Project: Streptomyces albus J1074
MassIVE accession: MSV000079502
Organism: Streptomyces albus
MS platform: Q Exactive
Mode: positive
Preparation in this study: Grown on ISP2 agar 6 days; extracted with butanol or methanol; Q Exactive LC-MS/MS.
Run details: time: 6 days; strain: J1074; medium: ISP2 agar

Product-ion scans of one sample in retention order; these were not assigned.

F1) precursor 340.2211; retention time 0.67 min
115.970 , 137; 172.032 , 270; 194.976 , 149; 224.987 , 144; 228.095 , 510; 242.111 , 205; 250.116 , 139; 251.039 , 171; 282.143 , 147; 284.158 , 999

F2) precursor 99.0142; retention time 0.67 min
80.946 , 61; 81.070 , 462; 87.005 , 999; 88.005 , 297; 90.948 , 130; 96.010 , 59; 97.010 , 111

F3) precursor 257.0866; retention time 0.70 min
116.966 , 239; 126.951 , 87; 140.068 , 281; 144.961 , 999; 155.974 , 19; 177.956 , 38; 200.919 , 61; 201.024 , 165; 228.914 , 39; 257.086 , 39

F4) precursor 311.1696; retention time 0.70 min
118.963 , 203; 142.966 , 457; 175.026 , 390; 176.029 , 172; 199.028 , 164; 231.088 , 340; 232.092 , 503; 246.107 , 247; 287.152 , 185; 288.155 , 999

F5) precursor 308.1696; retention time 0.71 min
116.966 , 225; 173.029 , 571; 209.065 , 150; 211.081 , 134; 227.076 , 171; 229.091 , 664; 243.107 , 293; 251.112 , 165; 283.138 , 180; 285.154 , 999

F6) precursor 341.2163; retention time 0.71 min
116.966 , 155; 171.013 , 97; 173.029 , 369; 209.065 , 102; 227.076 , 113; 229.091 , 534; 243.107 , 220; 251.112 , 133; 283.138 , 154; 285.154 , 999

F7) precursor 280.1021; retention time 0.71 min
116.966 , 219; 126.951 , 115; 144.961 , 999; 150.027 , 15; 196.065 , 16; 201.024 , 232; 201.059 , 23; 228.913 , 15; 257.086 , 69; 257.122 , 25

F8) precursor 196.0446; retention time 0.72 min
80.946 , 47; 98.956 , 81; 116.966 , 999; 130.982 , 32; 139.982 , 133; 142.982 , 19; 153.998 , 43; 171.013 , 48; 173.029 , 338; 196.045 , 15

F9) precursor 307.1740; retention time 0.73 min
115.970 , 209; 172.033 , 544; 208.069 , 145; 210.085 , 122; 226.080 , 143; 228.095 , 643; 242.111 , 271; 250.116 , 161; 282.142 , 187; 284.158 , 999

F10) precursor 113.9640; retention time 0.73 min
86.061 , 25; 90.948 , 999; 91.058 , 34; 96.081 , 40; 97.065 , 10; 108.959 , 60; 113.964 , 611

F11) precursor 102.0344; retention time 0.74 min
84.045 , 164; 84.053 , 155; 88.024 , 373; 97.008 , 999

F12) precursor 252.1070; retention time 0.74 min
98.956 , 80; 116.966 , 837; 130.982 , 116; 136.062 , 119; 171.013 , 223; 173.029 , 913; 187.044 , 183; 209.065 , 84; 227.076 , 191; 229.091 , 999

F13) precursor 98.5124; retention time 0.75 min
81.070 , 26; 87.005 , 999; 96.010 , 44

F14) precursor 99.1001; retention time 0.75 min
80.946 , 267; 81.070 , 794; 87.005 , 999; 88.005 , 575; 90.948 , 137; 96.010 , 22; 97.010 , 178

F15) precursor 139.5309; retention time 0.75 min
80.946 , 79; 88.953 , 56; 95.050 , 43; 98.976 , 78; 111.969 , 313; 116.966 , 235; 120.045 , 42; 121.048 , 999; 122.051 , 49; 129.979 , 63

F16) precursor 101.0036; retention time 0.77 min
83.050 , 999; 89.002 , 297; 98.008 , 33; 98.976 , 29

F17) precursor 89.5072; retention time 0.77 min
87.005 , 999; 87.506 , 28

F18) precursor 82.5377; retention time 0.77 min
80.035 , 999

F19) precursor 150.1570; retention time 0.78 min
80.945 , 76; 91.055 , 305; 102.055 , 38; 104.053 , 145; 105.963 , 999; 116.967 , 265; 122.032 , 65; 133.032 , 140; 139.982 , 198; 140.951 , 40

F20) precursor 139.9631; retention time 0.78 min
80.946 , 216; 88.953 , 170; 98.956 , 119; 98.976 , 209; 111.969 , 999; 114.089 , 159; 116.966 , 611; 120.045 , 123; 122.051 , 203; 129.979 , 172

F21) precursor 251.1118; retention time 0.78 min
114.971 , 110; 115.970 , 891; 129.986 , 95; 152.047 , 93; 170.017 , 187; 172.032 , 925; 186.048 , 191; 194.976 , 76; 226.080 , 190; 228.095 , 999

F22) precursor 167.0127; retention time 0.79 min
84.960 , 999; 93.070 , 26; 102.970 , 131; 107.086 , 56; 121.084 , 304; 125.987 , 111; 126.956 , 56; 143.967 , 32; 149.023 , 241; 149.132 , 29

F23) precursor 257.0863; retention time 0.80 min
116.966 , 257; 126.951 , 84; 140.068 , 204; 144.961 , 999; 155.975 , 13; 177.956 , 16; 200.919 , 49; 201.024 , 163; 228.914 , 13; 257.086 , 41

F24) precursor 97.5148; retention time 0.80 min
86.007 , 999; 88.953 , 75; 90.948 , 617

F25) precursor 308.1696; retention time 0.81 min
116.966 , 229; 173.029 , 629; 209.065 , 146; 211.080 , 145; 227.076 , 155; 229.091 , 675; 243.107 , 267; 251.112 , 200; 283.138 , 180; 285.154 , 999

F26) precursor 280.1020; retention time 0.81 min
80.946 , 14; 98.956 , 15; 116.966 , 218; 126.951 , 108; 144.961 , 999; 201.024 , 237; 201.060 , 20; 228.913 , 14; 257.086 , 72; 257.123 , 27

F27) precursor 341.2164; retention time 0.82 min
116.966 , 159; 173.029 , 372; 187.044 , 91; 211.080 , 106; 227.075 , 122; 229.091 , 495; 243.107 , 197; 251.112 , 118; 283.138 , 149; 285.154 , 999

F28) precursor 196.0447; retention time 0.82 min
80.946 , 42; 98.956 , 80; 116.966 , 999; 130.982 , 40; 139.982 , 136; 142.982 , 16; 153.998 , 39; 171.013 , 56; 173.029 , 382; 196.044 , 19

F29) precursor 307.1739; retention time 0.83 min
115.970 , 210; 172.032 , 524; 208.069 , 136; 210.085 , 122; 226.080 , 145; 228.095 , 616; 242.111 , 296; 250.116 , 183; 282.142 , 180; 284.158 , 999

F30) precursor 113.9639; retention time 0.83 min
86.061 , 14; 90.948 , 999; 91.058 , 27; 96.081 , 48; 108.959 , 65; 113.964 , 567

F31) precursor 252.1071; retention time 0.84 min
98.956 , 83; 116.966 , 819; 130.982 , 106; 136.062 , 82; 171.013 , 215; 173.029 , 889; 187.044 , 195; 209.065 , 72; 227.076 , 185; 229.091 , 999

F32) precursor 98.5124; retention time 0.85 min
80.945 , 48; 81.071 , 60; 87.005 , 999; 90.948 , 65

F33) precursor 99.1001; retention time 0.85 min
80.946 , 276; 81.034 , 16; 81.070 , 819; 87.005 , 999; 88.005 , 610; 89.940 , 20; 90.948 , 147; 96.010 , 20; 97.010 , 258

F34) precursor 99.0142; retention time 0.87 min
80.946 , 100; 81.034 , 10; 81.070 , 410; 87.005 , 999; 88.005 , 271; 90.948 , 118; 96.010 , 55; 97.010 , 91

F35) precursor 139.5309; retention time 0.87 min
80.946 , 195; 88.953 , 50; 93.053 , 43; 98.956 , 83; 98.976 , 66; 111.969 , 371; 116.966 , 676; 121.048 , 999; 122.050 , 51; 129.979 , 52

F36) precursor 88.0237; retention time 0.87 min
86.004 , 245; 86.007 , 221; 88.022 , 999

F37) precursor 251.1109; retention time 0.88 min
114.971 , 114; 115.970 , 911; 129.986 , 110; 170.017 , 209; 171.033 , 72; 172.032 , 965; 186.048 , 189; 208.069 , 77; 226.080 , 218; 228.095 , 999

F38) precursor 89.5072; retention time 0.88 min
87.005 , 999; 87.506 , 25

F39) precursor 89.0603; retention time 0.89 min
87.005 , 999

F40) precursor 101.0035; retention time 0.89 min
82.011 , 33; 83.008 , 32; 83.050 , 999; 83.086 , 26; 84.090 , 24; 89.002 , 327; 90.001 , 37; 96.889 , 19; 98.008 , 133

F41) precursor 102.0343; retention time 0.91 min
84.053 , 140; 88.024 , 291; 90.001 , 89; 97.008 , 999

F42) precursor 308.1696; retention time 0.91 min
116.966 , 196; 173.029 , 569; 209.065 , 152; 211.081 , 140; 227.076 , 161; 229.091 , 620; 243.107 , 294; 251.112 , 168; 283.138 , 152; 285.154 , 999

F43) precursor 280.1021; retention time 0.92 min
98.956 , 17; 116.966 , 219; 126.951 , 103; 144.961 , 999; 144.997 , 15; 201.024 , 243; 201.059 , 22; 228.913 , 14; 257.086 , 69; 257.122 , 24

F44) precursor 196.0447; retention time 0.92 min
80.946 , 51; 98.956 , 78; 116.966 , 999; 130.982 , 40; 139.982 , 122; 142.982 , 15; 153.998 , 41; 171.013 , 56; 173.029 , 360; 196.045 , 16

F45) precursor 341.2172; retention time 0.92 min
116.966 , 151; 173.029 , 349; 209.065 , 99; 211.081 , 92; 227.076 , 115; 229.091 , 526; 243.107 , 191; 251.112 , 100; 283.138 , 162; 285.154 , 999

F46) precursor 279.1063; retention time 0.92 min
114.971 , 15; 115.970 , 168; 125.954 , 74; 142.966 , 111; 143.965 , 801; 147.092 , 38; 149.023 , 999; 200.027 , 167; 256.090 , 62; 256.127 , 13

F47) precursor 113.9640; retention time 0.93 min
90.948 , 999; 91.058 , 38; 96.081 , 21; 96.089 , 11; 97.065 , 12; 108.959 , 69; 113.964 , 548

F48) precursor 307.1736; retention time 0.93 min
115.970 , 203; 172.033 , 480; 208.069 , 144; 210.084 , 129; 226.080 , 136; 228.095 , 664; 242.111 , 253; 250.116 , 184; 282.142 , 163; 284.158 , 999

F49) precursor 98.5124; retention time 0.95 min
87.005 , 999; 96.010 , 45

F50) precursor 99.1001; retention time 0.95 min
80.946 , 363; 81.070 , 844; 87.005 , 999; 88.005 , 780; 89.940 , 25; 90.948 , 161; 96.010 , 48; 97.010 , 187

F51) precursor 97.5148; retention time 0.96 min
86.007 , 999; 88.953 , 94; 90.948 , 390; 95.012 , 46

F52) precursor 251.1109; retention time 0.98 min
114.971 , 80; 115.970 , 774; 129.986 , 130; 170.017 , 224; 171.034 , 72; 172.032 , 802; 186.048 , 163; 194.944 , 65; 226.079 , 175; 228.095 , 999

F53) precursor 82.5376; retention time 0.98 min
80.035 , 999

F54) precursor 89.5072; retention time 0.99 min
87.005 , 999; 87.506 , 33

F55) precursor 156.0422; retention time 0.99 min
90.948 , 30; 110.072 , 285; 113.964 , 90; 116.966 , 43; 130.063 , 32; 132.959 , 219; 132.978 , 40; 138.054 , 97; 150.968 , 46; 156.042 , 999

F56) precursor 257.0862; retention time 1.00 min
98.956 , 12; 116.966 , 274; 126.951 , 90; 140.068 , 210; 144.961 , 999; 183.013 , 13; 200.918 , 38; 201.024 , 160; 228.913 , 15; 257.086 , 50

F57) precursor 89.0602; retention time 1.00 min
87.005 , 999

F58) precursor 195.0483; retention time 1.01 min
97.960 , 69; 114.971 , 73; 115.970 , 999; 129.986 , 46; 138.066 , 161; 138.986 , 86; 163.075 , 82; 170.017 , 53; 172.032 , 422; 177.164 , 121

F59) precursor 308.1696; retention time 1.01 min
116.966 , 229; 171.013 , 126; 173.029 , 556; 209.065 , 147; 227.076 , 159; 229.091 , 693; 243.107 , 303; 251.112 , 178; 283.138 , 163; 285.154 , 999

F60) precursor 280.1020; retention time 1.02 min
80.946 , 15; 98.956 , 13; 116.966 , 219; 126.951 , 105; 144.961 , 999; 183.013 , 15; 201.024 , 228; 201.060 , 16; 257.086 , 68; 257.122 , 23
